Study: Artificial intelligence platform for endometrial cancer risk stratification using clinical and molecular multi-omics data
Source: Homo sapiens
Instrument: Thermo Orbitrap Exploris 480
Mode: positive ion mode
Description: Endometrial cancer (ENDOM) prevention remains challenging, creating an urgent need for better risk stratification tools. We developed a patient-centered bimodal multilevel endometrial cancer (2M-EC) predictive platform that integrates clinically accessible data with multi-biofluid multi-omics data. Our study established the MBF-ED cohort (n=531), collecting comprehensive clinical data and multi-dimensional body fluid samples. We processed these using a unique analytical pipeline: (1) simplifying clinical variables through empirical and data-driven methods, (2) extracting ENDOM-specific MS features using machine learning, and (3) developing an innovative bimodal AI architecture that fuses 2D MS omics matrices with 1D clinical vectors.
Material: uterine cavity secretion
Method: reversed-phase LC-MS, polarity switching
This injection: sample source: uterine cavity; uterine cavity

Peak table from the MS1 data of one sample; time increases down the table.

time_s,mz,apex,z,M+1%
612,143.154,7.3e5,-,-
613,764.522,3.0e6,1,45
613,784.650,1.8e6,1,56
613,623.503,1.1e6,1,38
613,792.552,1.9e6,1,50
613,340.357,1.0e6,-,-
614,429.372,9.7e6,1,32
614,772.527,8.3e5,-,-
614,728.521,7.2e5,-,-
615,507.438,2.8e6,1,29
615,89.619,1.5e6,-,-
615,89.731,6.7e5,-,-
616,445.367,2.0e6,1,35
616,766.640,1.7e6,1,45
616,740.624,1.6e6,1,52
616,738.506,1.2e6,-,-
616,709.449,6.6e5,-,-
617,774.562,1.4e6,1,50
618,790.560,1.8e6,-,-
618,86.729,1.3e6,-,-
618,809.653,8.6e5,1,56
618,562.503,8.0e5,-,-
618,996.790,7.6e5,-,-
619,132.135,3.7e6,-,-
619,696.597,1.2e6,-,-
619,408.369,8.6e5,-,-
619,337.273,7.0e5,-,-
620,119.126,1.2e7,-,-
620,605.550,2.5e6,1,46
620,838.633,2.2e6,1,58
620,822.637,2.0e6,1,42
620,704.522,1.6e6,1,49
620,740.521,1.6e6,-,-
620,103.095,1.4e6,-,-
620,599.502,8.6e5,-,-
621,858.600,3.5e6,1,52
621,592.469,1.7e6,1,39
621,722.613,1.1e6,-,-
621,790.535,4.8e6,1,49
621,649.518,2.2e6,1,42
622,764.521,9.9e6,1,48
622,383.315,7.1e6,1,24
622,623.503,4.3e6,1,44
622,565.386,2.6e6,1,33
622,549.412,2.0e6,-,-
622,952.764,8.6e5,1,74
623,90.091,9.5e6,-,-
623,730.537,8.7e6,1,50
623,537.535,2.0e6,1,39
623,652.572,9.3e5,-,-
623,926.749,8.0e5,-,-
623,794.567,9.2e5,1,52
623,522.597,8.5e5,-,-
623,477.427,7.6e5,-,-
623,595.588,7.1e5,-,-
625,923.684,2.4e6,1,64
625,102.123,2.1e6,-,-
625,89.619,4.6e6,-,-
625,864.622,2.8e6,1,51
625,89.731,2.3e6,-,-
625,768.551,1.9e6,1,59
625,828.551,1.9e6,1,48
625,937.697,1.3e6,1,43
626,844.525,2.3e6,1,62
626,908.737,1.5e6,1,57
626,536.165,1.4e6,-,-
626,491.443,1.0e6,-,-
626,537.166,8.6e5,1,55
627,882.724,1.1e6,1,64
627,848.614,1.1e6,1,51
627,678.587,8.9e5,-,-
628,722.510,1.3e6,-,-
628,822.596,1.2e6,1,39
628,215.175,8.9e5,-,-
628,774.598,7.3e5,-,-
628,72.081,1.2e7,-,-
628,201.160,7.1e5,-,-
629,796.621,3.9e6,1,62
629,132.135,3.8e6,-,-
629,102.123,2.1e6,-,-
630,826.668,8.5e5,1,68
630,792.552,7.6e5,1,64
630,675.543,5.8e6,1,44
630,445.367,2.5e6,-,-
630,852.683,6.4e5,1,59
631,864.711,1.5e6,1,70
631,838.696,1.1e6,1,51
632,766.537,1.2e7,1,39
632,625.519,4.6e6,1,45
632,479.443,7.8e5,-,-
632,727.574,7.2e5,-,-
632,740.522,9.3e6,1,44
632,599.503,5.0e6,1,48
632,764.558,1.7e6,1,39
632,774.636,1.1e6,1,57
633,379.354,1.1e7,1,22
633,774.542,4.7e6,1,44
633,385.273,1.2e6,-,-
634,748.527,8.8e6,1,43
634,834.600,7.9e6,1,50
